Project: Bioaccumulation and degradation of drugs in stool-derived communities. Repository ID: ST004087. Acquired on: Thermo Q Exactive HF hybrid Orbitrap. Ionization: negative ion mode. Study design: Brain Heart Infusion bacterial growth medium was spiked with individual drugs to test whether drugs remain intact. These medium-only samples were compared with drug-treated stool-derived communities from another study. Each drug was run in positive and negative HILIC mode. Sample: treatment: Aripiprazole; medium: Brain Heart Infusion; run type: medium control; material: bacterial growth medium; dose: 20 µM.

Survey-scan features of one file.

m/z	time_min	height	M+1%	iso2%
296.687	1.33	5.4e5	-	-
252.737	1.33	2.7e5	-	-
329.658	1.33	1.7e5	-	-
285.708	1.33	1.6e5	-	-
222.765	1.33	1.5e5	-	-
314.172	1.34	5.2e5	-	-
335.110	1.34	2.7e5	-	-
197.093	1.34	2.6e5	-	-
251.023	1.34	2.5e5	-	-
375.605	1.34	2.3e5	-	-
298.685	1.34	1.7e5	-	-
283.978	1.34	7.2e5	9	92
250.057	1.34	5.6e5	-	-
294.689	1.34	5.3e5	-	-
204.051	1.34	5.1e5	-	-
250.739	1.34	3.9e5	-	-
240.028	1.34	2.5e5	-	-
292.691	1.34	2.0e5	-	-
248.741	1.34	1.8e5	-	-
331.655	1.34	1.7e5	-	-
287.014	1.34	1.6e5	-	-
283.996	1.34	1.5e5	-	-
339.057	1.34	1.5e5	-	-
215.067	1.34	1.5e5	-	-
227.117	1.34	1.5e5	-	-
257.024	1.34	1.5e5	-	-
343.014	1.34	1.3e5	-	-
144.923	1.35	6.9e5	-	-
329.014	1.35	4.6e5	-	-
206.789	1.35	2.3e5	-	-
337.004	1.35	1.6e5	-	-
507.165	1.35	1.5e5	-	-
171.041	1.36	6.8e5	-	-
331.012	1.36	4.5e5	-	-
505.167	1.36	1.9e5	-	-
241.002	1.37	5.1e5	-	-
356.147	1.37	3.7e5	-	-
199.108	1.37	3.4e5	-	-
297.028	1.37	2.8e5	-	-
285.065	1.37	2.5e5	-	-
281.998	1.37	1.4e5	-	-
115.920	1.37	1.1e6	-	-
243.099	1.37	1.1e6	14	-
219.077	1.37	7.5e5	16	-
239.004	1.37	5.5e5	-	-
477.199	1.37	4.2e5	27	-
225.024	1.37	3.0e5	-	-
305.014	1.37	2.3e5	-	-
475.183	1.38	4.9e5	23	-
114.019	1.38	3.6e5	-	-
227.093	1.38	2.6e5	-	-
307.012	1.38	2.5e5	-	-
196.061	1.38	1.7e5	-	-
290.136	1.38	1.4e5	-	-
61.987	1.39	6.5e5	-	-
181.098	1.39	3.1e5	-	-
432.163	1.39	2.7e5	-	-
383.146	1.39	2.0e5	-	-
226.085	1.39	1.9e5	-	-
406.162	1.39	1.7e5	-	-
395.146	1.39	1.4e5	-	-
247.076	1.39	1.3e5	-	-
453.200	1.39	7.9e5	22	-
183.113	1.39	5.1e5	-	-
385.173	1.39	4.2e5	-	-
387.189	1.39	4.0e5	-	-
202.018	1.39	3.4e5	-	-
430.147	1.39	2.8e5	-	-
511.183	1.39	2.3e5	-	-
409.173	1.39	1.3e5	-	-
451.184	1.40	1.2e6	22	-
293.136	1.40	4.9e5	-	-
489.200	1.40	2.9e5	-	-
273.071	1.40	2.4e5	-	-
293.076	1.40	2.1e5	-	-
190.051	1.40	1.6e5	-	-
427.184	1.40	1.5e5	-	-
425.241	1.41	9.6e5	-	-
259.102	1.41	3.8e5	-	-
262.039	1.41	3.5e5	-	-
487.184	1.41	3.4e5	35	-
325.013	1.41	3.0e5	-	-
359.146	1.41	2.7e5	-	-
303.083	1.41	2.1e5	-	-
96.008	1.41	1.9e5	-	-
116.920	1.41	1.9e5	-	-
421.173	1.41	1.7e5	-	-
287.994	1.41	1.7e5	-	-
336.130	1.41	1.6e5	-	-
338.109	1.42	2.3e5	-	-
165.066	1.42	2.3e5	-	-
391.136	1.42	1.4e5	-	-
100.933	1.42	1.1e6	-	-
382.162	1.42	5.7e5	18	-
222.974	1.42	4.4e5	-	-
270.099	1.42	3.8e5	-	-
167.001	1.42	3.3e5	-	-
215.973	1.42	2.9e5	-	-
157.061	1.42	2.0e5	-	-
126.066	1.42	1.5e5	-	-
314.115	1.43	1.1e6	26	-
267.109	1.43	3.7e5	-	-
436.184	1.43	3.0e5	-	-
332.021	1.43	2.6e5	-	-
316.152	1.43	2.4e5	-	-
257.078	1.43	2.3e5	-	-
426.245	1.43	2.2e5	-	-
384.178	1.43	1.8e5	-	-
271.094	1.43	1.4e5	-	-
275.095	1.43	1.4e5	-	-
99.044	1.43	1.3e5	-	-
306.120	1.44	1.7e5	-	-
333.019	1.44	1.4e5	-	-
344.146	1.44	1.4e5	-	-
101.933	1.44	1.4e5	-	-
100.933	1.44	9.0e5	-	-
182.057	1.44	2.0e5	-	-
213.088	1.44	1.7e5	-	-
248.078	1.44	1.6e5	-	-
361.125	1.44	1.5e5	-	-
193.036	1.44	1.3e5	-	-
411.225	1.45	7.3e5	20	-
201.088	1.45	5.2e5	-	-
367.162	1.45	4.0e5	25	-
313.141	1.45	3.8e5	-	-
290.125	1.45	2.8e5	-	-
246.065	1.45	2.4e5	-	-
162.048	1.45	1.9e5	-	-
438.200	1.45	1.7e5	-	-
274.130	1.45	1.7e5	-	-
198.077	1.45	1.6e5	-	-
325.184	1.45	1.4e5	-	-
472.185	1.45	1.4e5	-	-
158.050	1.45	1.3e5	-	-
156.101	1.46	5.8e5	-	-
388.188	1.46	2.4e5	29	-
408.145	1.46	2.2e5	-	-
133.040	1.46	1.5e5	-	-
168.033	1.46	1.3e6	-	-
259.094	1.46	1.7e5	-	-
159.046	1.48	5.5e5	-	-
156.029	1.48	3.4e5	-	-
250.030	1.48	1.7e5	-	-
298.104	1.48	1.3e5	-	-
255.099	1.48	1.3e5	-	-
263.071	1.48	1.2e6	13	-
125.046	1.48	1.0e6	-	-
182.996	1.48	5.5e5	-	-
246.088	1.48	4.5e5	-	-
339.123	1.48	2.2e5	-	-
410.160	1.48	1.9e5	-	-
218.026	1.48	1.8e5	-	-
373.162	1.48	1.3e5	-	-
316.107	1.49	5.0e5	-	-
369.131	1.49	4.7e5	-	-
203.082	1.49	2.2e5	-	-
207.008	1.49	1.4e5	-	-
248.033	1.50	4.9e5	14	-
346.115	1.50	4.5e5	22	-
258.062	1.50	3.9e5	-	-
232.975	1.50	1.9e5	-	-
183.041	1.50	1.5e5	-	-
326.050	1.51	5.0e5	-	-
300.073	1.51	2.5e5	-	-
333.083	1.51	2.5e5	-	-
256.838	1.51	1.7e5	-	-
153.066	1.51	1.5e5	-	-
133.077	1.51	6.1e5	-	-
247.044	1.51	2.7e5	-	-
398.194	1.51	2.5e5	-	-
311.169	1.51	1.5e5	-	-
296.042	1.51	1.5e5	-	-
176.082	1.52	3.2e5	-	-
152.035	1.52	3.0e5	-	-
235.926	1.52	2.5e5	-	-
252.948	1.52	2.3e5	-	-
257.006	1.52	1.5e5	-	-
209.066	1.52	1.5e5	-	-
119.034	1.53	8.8e5	-	-
454.184	1.53	6.5e5	21	-
196.072	1.53	6.1e5	-	-
310.120	1.53	4.4e5	-	-
224.104	1.53	2.0e5	-	-
204.993	1.53	1.3e5	-	-
100.933	1.53	6.6e5	-	-
248.024	1.53	4.2e5	-	-
277.184	1.53	2.3e5	-	-
291.200	1.53	2.1e5	-	-
245.045	1.53	2.0e5	-	-
133.079	1.54	6.2e5	-	-
376.181	1.54	3.1e5	-	-
179.034	1.54	1.8e5	-	-
305.216	1.54	1.3e5	-	-
181.061	1.54	1.3e5	-	-
424.176	1.55	6.1e5	20	-
270.066	1.55	4.0e5	-	-
200.056	1.56	3.5e5	-	-
232.939	1.56	1.4e5	-	-
155.046	1.57	1.7e5	-	-
189.034	1.58	1.0e6	8	-
133.021	1.58	5.3e5	-	-
214.108	1.58	3.6e5	-	-
500.225	1.58	2.5e5	-	-
302.092	1.58	2.5e5	-	-
264.088	1.58	2.1e5	-	-
430.219	1.58	1.7e5	-	-
357.080	1.58	1.7e5	-	-
270.110	1.58	1.4e5	-	-
215.104	1.58	8.0e5	-	-
172.061	1.59	1.2e6	-	-
119.010	1.59	9.3e5	-	-
112.963	1.59	3.4e5	-	-
159.007	1.59	2.5e5	-	-
134.074	1.60	1.2e6	-	-
236.056	1.60	6.3e5	-	-
241.185	1.60	5.9e5	-	-
128.071	1.60	4.1e5	-	-
321.109	1.60	3.5e5	-	-
414.188	1.60	3.4e5	-	-
478.186	1.60	3.2e5	-	-
113.006	1.60	2.9e5	-	-
184.043	1.60	2.7e5	-	-
104.034	1.60	2.6e5	-	-
313.131	1.60	2.1e5	-	-
431.161	1.60	1.9e5	-	-
437.241	1.60	1.6e5	-	-
522.177	1.60	1.4e5	-	-
283.021	1.60	1.4e5	-	-
188.998	1.60	1.3e5	-	-
191.002	1.60	3.8e5	-	-
261.079	1.60	2.9e5	-	-
470.161	1.60	2.8e5	-	-
347.146	1.60	2.2e5	-	-
410.134	1.60	2.2e5	-	-
146.045	1.60	2.0e5	-	-
73.029	1.60	1.7e5	-	-
460.231	1.60	1.6e5	-	-
139.006	1.60	1.5e5	-	-
381.116	1.60	1.4e5	-	-
348.076	1.60	1.4e5	-	-
145.031	1.60	1.3e5	-	-
621.326	1.60	1.3e5	-	-
218.008	1.60	1.3e5	-	-
254.090	1.61	9.7e5	-	-
239.077	1.61	7.1e5	-	-
218.960	1.61	6.5e5	-	-
253.093	1.61	2.5e5	-	-
246.067	1.61	2.5e5	-	-
383.144	1.61	2.3e5	-	-
189.040	1.61	2.1e5	-	-
172.020	1.61	1.7e5	-	-
364.146	1.61	1.7e5	-	-
330.052	1.61	1.6e5	-	-
155.011	1.61	1.4e5	-	-
247.063	1.62	1.0e6	13	-
61.987	1.62	8.7e5	-	-
101.024	1.62	8.5e5	-	-
393.134	1.62	7.8e5	19	-
129.019	1.62	6.4e5	-	-
362.149	1.62	4.4e5	-	-
233.028	1.62	4.3e5	-	-
440.166	1.62	3.6e5	-	-
197.042	1.62	3.3e5	-	-
127.000	1.62	3.1e5	-	-
446.215	1.62	2.8e5	-	-
187.022	1.62	2.5e5	-	-
140.985	1.62	2.4e5	-	-
286.062	1.62	2.1e5	-	-
174.023	1.62	1.9e5	-	-
292.997	1.62	1.8e5	-	-
294.120	1.62	1.6e5	-	-
653.353	1.62	1.3e5	-	-
160.061	1.62	9.4e5	-	-
177.022	1.62	8.9e5	-	-
188.056	1.62	8.0e5	-	-
222.063	1.62	4.5e5	-	-
268.105	1.62	4.5e5	-	-
170.023	1.62	3.9e5	-	-
372.160	1.62	3.8e5	-	-
147.026	1.62	2.6e5	-	-
80.964	1.62	2.0e5	-	-
314.136	1.62	1.9e5	-	-
134.483	1.62	1.4e5	-	-
277.096	1.63	9.8e5	22	31
325.081	1.63	7.7e5	14	-
181.017	1.63	3.8e5	-	-
376.173	1.63	3.7e5	-	-
107.035	1.63	3.4e5	-	-
389.168	1.63	3.3e5	-	-
614.287	1.63	2.3e5	-	-
403.172	1.63	1.7e5	-	-
359.136	1.63	1.6e5	-	-
133.612	1.63	1.5e5	-	-
271.021	1.63	1.5e5	-	-
337.030	1.63	1.4e5	-	-
171.007	1.63	1.4e5	-	-
200.998	1.63	1.3e5	-	-
60.279	1.64	7.3e5	-	-
60.280	1.64	7.2e5	-	-
469.231	1.64	6.7e5	28	-
285.055	1.64	5.0e5	-	-
180.052	1.64	4.5e5	-	-
341.045	1.64	3.9e5	-	-
505.229	1.64	3.8e5	-	-
457.231	1.64	2.3e5	-	-
263.104	1.64	2.1e5	-	-
402.188	1.64	1.7e5	-	-
120.814	1.64	1.5e5	-	-
419.150	1.64	1.5e5	-	-
92.006	1.64	1.4e5	-	-
242.117	1.65	6.0e5	-	-
167.056	1.65	3.4e5	-	-
527.182	1.65	2.5e5	-	-
120.811	1.65	2.1e5	-	-
175.002	1.65	1.7e5	-	-
317.088	1.65	1.4e5	-	-
371.090	1.65	1.4e5	-	-
242.175	1.65	1.3e5	-	-
779.295	1.65	1.3e5	-	-
197.129	1.65	1.4e6	13	-
140.035	1.65	5.6e5	-	-
220.098	1.65	4.2e5	-	-
374.173	1.65	3.1e5	-	-
243.044	1.65	2.6e5	-	-
395.077	1.65	2.1e5	-	-
327.078	1.65	2.1e5	-	-
616.300	1.65	2.0e5	-	-
224.006	1.65	1.8e5	-	-
236.999	1.65	1.4e5	-	-
339.096	1.65	1.4e5	-	-
387.050	1.66	3.4e5	-	-
358.162	1.66	1.5e5	-	-
377.158	1.67	3.4e5	-	-
309.107	1.67	3.3e5	-	-
133.079	1.67	2.6e5	-	-
299.016	1.67	1.7e5	-	-
485.391	1.67	1.6e5	-	-
421.068	1.67	1.6e5	-	-
460.121	1.67	1.5e5	-	-
135.061	1.67	3.9e5	-	-
299.034	1.67	2.9e5	-	-
529.125	1.67	2.6e5	-	-
237.007	1.67	2.4e5	-	-
113.008	1.67	2.3e5	-	-
100.003	1.67	1.9e5	-	-
285.019	1.67	1.8e5	-	-
121.299	1.67	1.4e5	-	-
495.118	1.68	7.9e5	21	-
518.226	1.68	3.7e5	-	-
373.089	1.68	3.2e5	-	-
471.173	1.68	3.1e5	-	-
570.243	1.68	2.5e5	-	-
361.089	1.68	2.0e5	-	-
344.074	1.68	2.0e5	-	-
468.076	1.68	2.0e5	-	-
487.114	1.68	1.9e5	-	-
121.297	1.68	1.8e5	-	-
494.122	1.68	1.7e5	-	-
252.088	1.68	1.7e5	-	-
416.132	1.68	1.6e5	-	-
432.127	1.68	1.5e5	-	-
327.024	1.69	1.4e6	15	33
110.024	1.69	8.2e5	-	-
60.765	1.69	5.7e5	-	-
244.059	1.69	4.8e5	-	-
72.266	1.69	4.7e5	-	-
152.035	1.69	4.2e5	-	-
208.061	1.69	4.0e5	-	-
379.082	1.69	4.0e5	-	-
459.175	1.69	3.6e5	-	-
388.993	1.69	3.6e5	-	-
421.092	1.69	2.8e5	-	-
381.061	1.69	2.7e5	-	-
288.109	1.69	2.7e5	-	-
487.133	1.69	2.1e5	-	-
232.028	1.69	1.6e5	-	-
342.987	1.70	1.2e6	11	-
333.094	1.70	8.8e5	-	-
448.158	1.70	7.8e5	23	-
60.766	1.70	7.6e5	-	-
200.056	1.70	6.9e5	-	-
452.131	1.70	5.6e5	-	-
72.268	1.70	5.0e5	-	-
136.028	1.70	4.9e5	-	-
405.115	1.70	4.6e5	-	-
311.050	1.70	3.6e5	-	-
404.131	1.70	3.1e5	-	-
341.039	1.70	2.8e5	-	-
391.136	1.70	2.5e5	-	-
389.062	1.70	2.3e5	-	-
413.184	1.70	2.1e5	-	-
455.252	1.70	2.0e5	-	-
360.998	1.70	1.9e5	-	-
472.103	1.70	1.9e5	-	-
371.071	1.70	1.7e5	-	-
141.018	1.70	1.5e5	-	-
270.146	1.70	1.4e5	-	-
89.265	1.70	1.4e5	-	-
242.001	1.70	1.3e5	-	-
347.073	1.70	1.0e6	-	-
